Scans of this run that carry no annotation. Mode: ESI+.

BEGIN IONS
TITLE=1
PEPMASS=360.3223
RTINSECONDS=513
90.9770 274
99.0049 38
158.9586 293
226.9523 598
227.0937 134
250.1951 242
262.1505 172
356.8802 102
360.3241 999
END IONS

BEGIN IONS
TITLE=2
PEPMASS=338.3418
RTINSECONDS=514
78.0475 109
97.0665 105
111.0776 76
111.1181 76
114.0899 100
121.1108 78
125.0960 91
125.1360 78
128.1058 85
135.1145 138
151.1457 89
163.1536 78
184.1721 174
185.1532 100
191.1824 89
195.1740 83
209.2307 78
237.2545 76
241.2383 100
247.2402 85
254.2443 96
257.8500 83
288.0016 78
303.3108 82
304.3127 102
321.3162 321
322.3209 138
338.3413 999
END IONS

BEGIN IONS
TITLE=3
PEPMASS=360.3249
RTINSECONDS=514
90.9769 425
158.9656 148
158.9863 186
204.1156 215
215.2166 29
226.9496 521
226.9769 124
321.1408 139
323.7873 91
341.3000 220
355.7203 81
358.3133 143
360.3276 999
END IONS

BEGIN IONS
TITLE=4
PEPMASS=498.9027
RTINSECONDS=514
90.9739 398
90.9891 351
132.1350 312
158.9637 242
160.9660 320
183.0967 281
185.1045 343
226.9527 999
227.9608 328
240.9109 336
277.1795 343
279.1864 304
294.9440 343
338.2535 203
362.9213 437
364.9282 172
411.2670 281
415.4765 281
430.9378 187
435.2549 265
439.3141 289
480.4278 242
496.2984 195
496.6796 390
497.3896 336
END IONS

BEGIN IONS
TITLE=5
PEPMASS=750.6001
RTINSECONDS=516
90.9767 109
137.1307 95
158.9608 127
220.9403 111
226.9520 102
263.1137 120
301.1433 118
306.2720 95
325.2735 109
363.2917 97
381.8244 88
406.2999 102
406.3320 93
407.3188 88
413.2673 999
413.3362 150
414.2775 165
414.3372 93
415.2739 106
480.8714 106
586.6555 109
709.3678 165
710.4027 106
738.5059 109
738.7545 116
738.8518 97
744.7617 131
748.5549 111
END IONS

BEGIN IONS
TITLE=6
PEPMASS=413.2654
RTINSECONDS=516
84.9075 56
135.1237 62
147.1139 65
158.9636 51
171.0016 59
172.0096 72
190.0208 60
195.1739 62
288.9269 54
301.1409 76
302.1513 72
319.1442 73
338.3520 73
344.2603 75
351.3484 60
366.3807 56
367.2950 62
367.3703 56
371.1855 59
377.3221 64
378.7223 56
390.1674 68
390.2185 68
410.3783 78
411.3490 270
411.3840 169
411.6984 94
413.2665 999
END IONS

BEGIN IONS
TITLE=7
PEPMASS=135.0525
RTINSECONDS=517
115.9167 213
115.9617 145
121.1041 191
135.0530 999
END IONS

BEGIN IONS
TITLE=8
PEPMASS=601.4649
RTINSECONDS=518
184.8854 51
207.1073 73
215.1349 74
226.8691 56
227.1298 59
263.1314 63
264.1833 54
266.1687 80
286.8552 82
354.3039 70
421.3635 49
430.9173 47
432.1113 69
482.0772 48
500.2187 44
532.7451 82
558.8566 43
568.3613 56
572.4178 52
597.9009 59
598.3582 70
598.4360 47
599.2732 52
599.3316 55
599.3657 45
599.4440 74
599.5994 55
601.4634 999
END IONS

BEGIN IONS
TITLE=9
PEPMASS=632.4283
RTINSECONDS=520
173.8929 69
199.0385 69
200.9624 91
226.9518 321
237.2238 95
294.9406 79
295.0956 95
316.2835 66
349.2418 71
362.9284 106
375.2278 78
406.7219 79
413.2700 71
430.9189 160
477.3723 73
498.9116 73
566.8893 79
607.7109 101
611.3789 79
611.4133 101
615.0530 93
626.7189 96
629.8946 67
630.4538 137
630.5187 84
630.6885 78
630.7335 83
632.4282 999
END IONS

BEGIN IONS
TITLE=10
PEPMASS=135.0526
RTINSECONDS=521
83.5587 47
106.8077 47
110.7112 205
131.6737 83
135.0526 999
END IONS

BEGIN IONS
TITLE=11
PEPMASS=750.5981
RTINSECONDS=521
115.0726 330
216.9124 306
269.9233 298
275.9296 330
318.1862 330
320.8633 370
327.0886 379
337.9906 346
361.2487 395
361.3319 379
365.1447 387
370.8798 403
410.2074 362
413.2708 999
414.2911 362
483.2749 314
709.7427 443
714.1049 387
714.4769 306
714.9502 354
715.3757 475
725.6204 435
733.7759 330
737.5359 411
747.0022 370
747.1925 387
747.5392 346
748.5492 362
END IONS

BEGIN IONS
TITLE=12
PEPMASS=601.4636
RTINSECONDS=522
83.0867 72
194.9966 83
215.9294 53
219.0826 67
225.1143 59
226.9555 132
253.7629 88
353.2719 61
379.9124 62
394.8733 57
428.8684 65
432.9185 64
432.9681 70
465.2104 76
465.3176 83
465.3648 59
475.2506 59
483.3495 59
552.3364 61
564.3389 56
569.3298 70
577.3113 91
598.3590 97
598.4323 62
599.3470 56
599.3896 61
599.4608 59
601.4643 999
END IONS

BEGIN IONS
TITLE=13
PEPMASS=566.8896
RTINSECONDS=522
135.0662 159
155.0638 288
158.1550 356
158.9581 379
173.1544 272
173.9510 220
174.0008 166
177.1342 310
194.0728 235
226.9516 999
302.8508 340
310.3136 325
311.2111 220
319.1521 303
336.2343 182
337.1101 295
362.9243 500
362.9514 295
383.2886 204
389.8503 174
429.3018 356
430.9174 462
431.3143 159
431.9093 204
510.3634 235
564.4287 136
565.3268 227
565.3836 310
END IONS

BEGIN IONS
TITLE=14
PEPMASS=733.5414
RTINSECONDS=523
117.0917 107
173.1204 125
214.8174 93
227.9581 95
228.8178 99
296.2589 107
308.6970 123
322.8330 91
347.2160 93
350.3417 97
351.2077 97
352.9067 93
369.3494 95
377.1727 115
378.3324 95
416.2722 101
429.3216 107
509.2856 99
513.0178 107
533.3519 149
707.0645 113
717.7719 117
727.3469 113
729.9346 103
730.5077 113
730.9290 103
731.7627 127
733.5432 999
END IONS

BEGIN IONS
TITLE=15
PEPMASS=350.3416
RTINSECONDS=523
95.0925 70
96.0901 174
105.0677 148
135.0500 126
136.1084 226
150.0501 139
158.9640 178
198.1812 178
216.9389 109
275.2858 48
307.1718 226
315.3015 143
321.3053 126
333.3230 230
350.3396 999
END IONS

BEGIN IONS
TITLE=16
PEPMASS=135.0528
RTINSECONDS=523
94.9431 140
108.0775 70
118.0637 100
120.8876 100
132.0206 131
135.0530 999
END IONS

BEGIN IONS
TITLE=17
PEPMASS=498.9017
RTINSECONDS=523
90.9772 404
158.9649 352
159.9640 168
171.0121 148
225.7649 112
226.9511 999
227.9535 128
249.1484 208
294.9384 116
313.2278 188
320.8521 172
362.9268 128
364.9395 168
367.2418 140
374.2229 124
411.2952 160
429.2636 156
429.2961 128
430.2898 184
430.9129 220
432.9301 188
438.2266 124
439.3056 148
481.3741 156
482.4569 112
495.3431 136
496.3160 128
497.3693 168
END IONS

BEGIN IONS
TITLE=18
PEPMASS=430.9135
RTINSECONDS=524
90.9739 241
92.0469 326
93.0687 404
99.1257 312
124.8514 340
128.1103 376
158.9626 517
175.1120 312
183.1747 269
226.9049 446
226.9523 999
232.9424 234
259.0842 361
276.2861 312
294.9435 262
297.2108 234
300.7909 227
311.2791 333
312.3062 298
362.9249 361
362.9589 319
374.8811 312
379.7334 227
388.3626 234
407.2113 326
428.7276 425
429.3149 361
429.3782 872
END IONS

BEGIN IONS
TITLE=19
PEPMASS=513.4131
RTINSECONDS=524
128.9468 64
158.9637 109
216.9151 79
226.9495 77
242.9185 66
243.9416 168
261.1371 52
270.3152 84
285.1766 89
296.2412 80
308.3017 54
311.0141 57
311.9302 84
376.8476 63
378.9393 64
379.9233 61
380.8155 91
399.8401 71
401.8032 48
415.2738 66
468.4152 88
474.5085 80
502.2801 43
510.3669 46
510.8074 95
511.3694 80
511.5628 43
513.4109 999
END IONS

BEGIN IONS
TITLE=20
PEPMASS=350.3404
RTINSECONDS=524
109.0993 230
110.0987 180
111.1216 221
137.1286 138
139.1084 207
179.1673 170
216.9180 207
220.1817 249
235.1362 207
266.2464 147
321.3154 161
341.1861 184
348.2501 198
350.3439 999
END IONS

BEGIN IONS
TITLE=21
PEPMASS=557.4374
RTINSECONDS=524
141.0670 65
206.2208 69
208.1102 109
218.9233 65
226.9588 90
229.0490 75
231.9236 75
255.9882 103
288.1534 64
288.9102 79
295.9606 79
316.0465 65
317.1684 75
356.1893 94
430.9212 123
465.9734 69
491.2777 88
497.8636 52
538.3416 90
553.8684 144
553.9106 123
553.9491 64
554.3920 92
554.8201 73
554.8936 157
555.4102 140
555.4715 73
557.4399 999
END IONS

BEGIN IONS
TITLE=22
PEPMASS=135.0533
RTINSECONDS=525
107.0709 257
117.9578 232
121.0907 343
135.0522 999
END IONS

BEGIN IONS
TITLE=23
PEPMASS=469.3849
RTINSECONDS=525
146.1579 7
225.7530 39
250.1855 47
270.2498 50
277.1397 46
303.7474 53
335.1114 33
336.9306 32
343.1618 18
357.4028 37
360.3190 15
372.7892 37
402.0465 41
414.7066 57
416.8804 43
451.3596 42
463.9493 34
467.2495 55
467.2968 77
467.3785 46
469.3872 999
END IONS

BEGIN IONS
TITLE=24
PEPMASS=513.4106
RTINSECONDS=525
158.9653 293
226.9469 112
229.1454 148
233.0092 139
242.9231 139
267.2664 155
308.8922 96
309.9838 119
310.8458 204
322.9540 82
362.9219 135
375.8985 115
377.9721 112
383.3853 115
386.2882 162
398.0566 86
400.7595 158
426.2152 122
440.3652 99
464.1035 119
465.2482 79
468.7166 211
489.3929 125
493.4005 112
500.0451 211
510.3401 99
511.3875 102
513.4120 999
END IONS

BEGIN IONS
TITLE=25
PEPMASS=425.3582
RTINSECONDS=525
111.1174 217
164.0210 179
173.0939 195
179.1114 337
201.1260 195
219.1736 190
243.9799 195
244.8536 125
257.2149 163
305.8934 141
321.1800 282
360.6740 201
377.9141 239
378.8581 190
380.8582 163
393.3604 174
423.3703 174
425.3583 999
END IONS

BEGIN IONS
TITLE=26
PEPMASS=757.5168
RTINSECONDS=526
95.0885 193
158.9672 170
199.8334 166
226.9483 159
265.9577 170
270.2401 163
286.9629 170
307.9038 178
326.2362 178
333.1518 185
337.1106 159
362.9173 185
397.7273 242
416.9088 189
431.2393 212
474.9680 178
626.3854 204
693.3956 178
693.8198 220
715.2525 163
720.5068 231
739.0248 163
739.2698 170
739.7566 220
742.7782 170
754.5786 170
755.5400 269
757.5164 999
END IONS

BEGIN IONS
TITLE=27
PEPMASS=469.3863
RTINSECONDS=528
144.9889 112
200.9479 101
266.2004 125
268.8615 84
354.3480 84
360.3225 114
376.1214 101
401.3002 30
403.0832 109
427.3030 147
449.3664 93
461.5224 46
461.9199 163
462.2149 82
465.7235 54
466.3735 136
467.3301 114
467.3668 87
467.3839 139
467.3951 155
467.8204 87
469.3854 999
END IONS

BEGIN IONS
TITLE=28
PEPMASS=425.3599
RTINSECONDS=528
135.0056 222
135.0518 281
158.9608 296
170.1468 422
197.1318 296
230.1486 200
231.1726 274
299.9251 274
324.3308 437
326.8969 237
344.2635 44
357.1502 148
360.3257 725
365.2162 163
381.2146 222
384.1949 215
384.3353 363
391.8383 370
423.3203 326
425.3579 999
END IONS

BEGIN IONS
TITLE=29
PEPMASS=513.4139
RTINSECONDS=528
121.0623 72
143.0175 76
158.9684 78
226.9539 72
241.2378 67
242.9321 39
250.1912 52
270.9658 61
290.1482 33
293.1712 91
348.7766 37
366.3802 44
378.8921 35
379.9148 69
400.9099 59
417.1597 85
443.2864 50
443.3199 57
447.9215 69
469.3660 65
477.3453 59
510.3345 82
510.3704 48
511.3549 50
511.4320 128
513.4112 999
END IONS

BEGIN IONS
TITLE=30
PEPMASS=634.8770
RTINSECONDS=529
90.9785 263
158.9683 263
159.9630 293
192.1375 311
218.9258 245
226.9493 999
282.2783 239
291.0229 275
294.2108 347
294.9333 251
321.1330 269
362.9238 694
363.1591 311
406.3312 245
406.3763 245
423.3040 239
430.9177 526
432.9169 257
447.2609 287
498.8983 245
499.3282 263
581.4453 239
631.9016 275
631.9716 419
632.4290 287
632.5367 257
632.6267 263
632.9247 299
END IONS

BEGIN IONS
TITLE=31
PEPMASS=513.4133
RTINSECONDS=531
215.1171 86
216.9002 135
226.9595 138
242.8501 142
242.9265 277
243.9361 118
277.1989 145
294.9415 118
300.8319 21
306.8991 118
378.8924 80
406.3244 124
420.2368 135
430.9124 173
443.3077 93
445.2403 128
447.9311 166
451.3505 145
452.3314 41
457.4045 55
509.4098 69
510.5012 121
511.3238 142
511.3823 118
511.4138 73
513.4127 999
END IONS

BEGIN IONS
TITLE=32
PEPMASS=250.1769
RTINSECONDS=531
93.0763 50
250.1786 999
END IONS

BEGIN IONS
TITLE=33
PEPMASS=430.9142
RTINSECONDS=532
90.9763 231
135.1166 252
143.0176 200
156.9861 200
158.9631 815
159.1240 231
207.1384 205
213.1902 174
226.9496 999
249.2579 216
289.2073 210
293.9995 200
294.9355 179
299.2368 189
311.2978 258
321.8250 205
336.3316 247
355.3222 174
363.9306 305
365.9618 168
383.2874 184
385.3265 231
388.3242 179
411.3430 431
428.3053 179
429.2407 216
429.3161 531
429.3760 526
END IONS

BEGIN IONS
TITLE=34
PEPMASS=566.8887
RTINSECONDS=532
90.9768 286
115.1151 168
139.0496 129
158.9632 258
158.9835 150
222.9613 147
226.9498 562
227.9595 269
231.1939 132
233.1698 122
272.2016 251
284.2332 179
292.9584 161
294.9517 158
313.1217 168
330.2534 175
362.9258 999
363.8342 150
429.2790 122
430.8422 115
430.9077 677
430.9660 140
432.8798 129
536.2847 140
540.8726 136
551.7177 161
564.3135 107
564.6017 143
END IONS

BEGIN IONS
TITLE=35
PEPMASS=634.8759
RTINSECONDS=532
90.9794 331
135.0172 287
158.9625 338
217.1374 309
225.1166 345
226.9520 999
242.9151 388
249.1009 273
250.1736 553
256.2330 338
334.3103 323
350.3460 381
350.7184 309
357.1579 259
362.9260 740
378.3350 295
402.8997 316
406.3299 352
423.3083 295
430.9090 769
500.1421 309
513.5524 302
581.4024 359
620.6038 280
631.4586 338
632.1269 280
632.8722 338
632.9373 359
END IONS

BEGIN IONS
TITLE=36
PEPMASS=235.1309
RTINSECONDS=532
199.8753 195
235.1297 999
END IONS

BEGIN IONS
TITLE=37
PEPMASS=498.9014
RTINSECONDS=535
90.9739 153
158.9652 275
225.9802 115
226.9523 999
227.0068 205
227.2316 122
227.9698 63
228.8716 35
233.2218 185
250.1886 111
294.9402 313
305.8517 108
329.2608 104
337.1132 115
362.9222 313
394.9161 118
403.1639 191
429.2797 87
430.9048 84
434.8815 35
435.2632 84
435.8484 118
441.3131 108
455.4209 157
456.8439 84
496.3339 167
497.3136 129
497.3685 251
END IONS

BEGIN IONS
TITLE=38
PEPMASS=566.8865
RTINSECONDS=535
115.1109 274
117.0889 257
158.9629 634
164.9240 263
196.1450 268
226.9520 851
231.1912 223
236.9299 251
309.1055 200
313.6927 251
326.8580 240
362.9270 999
362.9969 263
386.2647 291
406.3209 257
430.9146 765
432.9633 297
433.3648 274
496.9012 240
499.8894 200
524.4410 205
532.3364 217
542.6512 337
547.3686 205
563.8704 263
564.3144 200
564.6168 211
564.8550 325
END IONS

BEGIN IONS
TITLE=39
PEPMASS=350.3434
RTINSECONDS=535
97.1025 289
203.1761 182
209.0783 166
210.1902 331
216.9122 208
216.9473 235
226.9529 208
236.1376 278
284.8711 128
291.2713 166
315.7532 208
322.3181 123
347.9681 176
350.3392 999
END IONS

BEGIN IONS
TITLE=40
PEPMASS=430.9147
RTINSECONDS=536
90.9779 572
135.1237 317
136.0733 310
158.9631 682
184.8880 207
226.9523 999
227.8225 103
227.9396 214
228.9918 234
249.0887 310
291.1184 420
292.9197 255
294.9349 110
296.9913 482
300.2599 158
311.2913 207
320.1328 372
322.3108 282
338.3338 351
339.8611 289
350.3502 214
362.9209 317
362.9967 241
384.3438 179
388.3194 262
427.3695 41
429.3226 455
429.3825 234
END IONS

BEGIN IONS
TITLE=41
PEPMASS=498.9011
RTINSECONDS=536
90.9769 500
134.1199 321
158.9650 512
184.8826 247
193.1757 234
226.9506 999
227.9486 179
228.9617 92
230.9190 222
234.1977 148
250.9504 160
252.8792 117
294.9349 166
295.0887 191
320.8770 173
328.9575 259
352.8937 216
362.9249 888
400.2657 327
430.9266 197
433.2983 154
441.3060 290
463.2895 222
475.4057 185
493.4665 148
496.4223 142
496.8389 216
497.3222 290
END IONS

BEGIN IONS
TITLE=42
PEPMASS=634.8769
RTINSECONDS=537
160.1570 280
187.0170 335
209.0839 256
216.9296 311
226.8779 231
226.9514 999
228.9557 286
250.1854 219
255.9404 219
289.2956 231
308.1026 244
356.2117 225
362.9289 634
364.9812 268
386.3036 225
406.3230 268
406.3849 280
407.3320 219
430.9133 932
553.3125 244
566.8683 256
581.4127 256
585.4047 250
585.4673 219
618.5598 408
631.4827 244
631.5377 268
631.9526 231
END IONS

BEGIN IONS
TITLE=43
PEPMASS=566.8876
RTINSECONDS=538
90.9778 199
122.9011 274
156.9888 178
158.9595 253
158.9812 240
166.0881 220
187.0415 182
204.2349 145
210.8939 236
226.9518 999
227.9614 199
228.9527 158
294.9691 174
316.2551 261
360.9269 162
362.9331 294
430.9250 361
440.3358 158
477.1636 141
497.2114 149
498.3607 166
516.8484 145
518.5500 145
556.6298 216
563.3696 319
564.4795 170
564.5173 149
565.3777 166
END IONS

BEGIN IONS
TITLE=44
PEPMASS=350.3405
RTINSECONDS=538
97.1005 166
133.1015 142
216.9267 110
252.2281 98
264.9272 133
303.2934 127
306.1403 89
321.3189 142
335.1768 119
350.3448 999
END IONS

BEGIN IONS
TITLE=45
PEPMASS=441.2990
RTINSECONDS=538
90.9719 101
185.1748 239
215.7683 261
231.1579 261
238.9115 210
321.2013 152
352.1804 282
359.3530 297
371.1665 224
374.8849 239
375.0081 43
377.3187 94
381.1803 246
394.4141 210
436.3674 174
438.3264 210
439.1305 138
439.2430 181
439.3597 326
439.3972 362
441.3056 999
END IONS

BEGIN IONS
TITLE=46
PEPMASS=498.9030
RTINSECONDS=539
80.9467 94
90.9759 316
158.9649 324
159.9657 203
176.9776 164
226.9504 999
227.9546 156
228.9586 113
252.8791 109
287.1986 172
289.1129 117
294.9485 183
307.2862 105
320.8591 172
362.9257 125
363.9294 148
366.1600 176
388.3664 129
395.1886 172
428.3651 125
430.9124 148
432.9133 152
442.3036 144
468.2944 195
488.8559 207
496.3867 160
497.3266 109
497.3725 152
END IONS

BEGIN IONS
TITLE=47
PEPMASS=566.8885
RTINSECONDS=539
80.9449 397
90.9794 294
98.9198 235
158.9610 683
159.9607 235
210.1925 242
226.9509 764
227.9514 301
228.9556 323
294.9427 345
313.1572 279
336.8756 272
362.9273 639
362.9625 455
363.9168 353
364.9355 235
384.3476 257
430.9145 999
431.0862 301
431.9703 382
442.2827 294
522.4292 345
564.3600 330
564.4274 287
564.6069 250
565.1931 301
565.3255 287
565.3633 272
END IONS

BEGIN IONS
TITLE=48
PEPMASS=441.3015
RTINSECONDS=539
100.0804 197
158.9611 202
226.9557 47
245.0745 207
284.3140 31
298.9138 181
321.1762 145
332.0091 186
372.1748 160
389.3233 233
395.4140 233
396.3122 124
436.3424 166
439.2721 155
439.3388 129
441.2957 999
END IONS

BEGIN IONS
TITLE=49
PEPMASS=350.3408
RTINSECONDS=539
93.0725 113
158.9636 126
190.1168 95
252.2438 64
321.3687 108
333.3077 51
348.3687 39
350.3432 999
END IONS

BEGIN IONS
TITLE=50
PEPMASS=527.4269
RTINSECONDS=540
146.9813 156
184.8879 187
193.1591 160
226.9534 156
232.1477 191
252.8759 130
253.8859 118
266.8762 92
268.8488 133
297.8385 175
322.8608 145
375.3701 160
388.8604 107
397.3384 191
401.2809 133
416.3524 164
456.8733 95
457.3241 160
461.3394 141
479.4035 114
494.3637 168
505.3155 72
509.4281 118
518.2872 206
523.8350 69
524.3450 122
525.4203 168
527.4233 999
END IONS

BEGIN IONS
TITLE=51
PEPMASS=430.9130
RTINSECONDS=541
90.9759 243
112.9192 178
134.0968 238
137.0307 97
158.9629 999
161.9894 76
204.9374 130
210.9891 211
216.1189 248
226.9525 956
226.9796 254
227.2164 130
227.8194 211
250.1821 227
252.8822 302
253.1321 178
282.9774 259
294.9302 216
311.2961 216
320.3106 162
362.9245 259
372.2745 205
387.2108 92
388.3662 184
428.2928 200
428.4720 216
429.3314 194
429.3658 162
END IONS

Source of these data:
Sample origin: Homo sapiens
Acquired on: maXis
Sample: material: hand skin swab; extract: ethanol-water (1:1); clinical group: healthy; method: C18 reverse phase, ESI positive, maXis
Study: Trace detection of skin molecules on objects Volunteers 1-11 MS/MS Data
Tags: proteomics
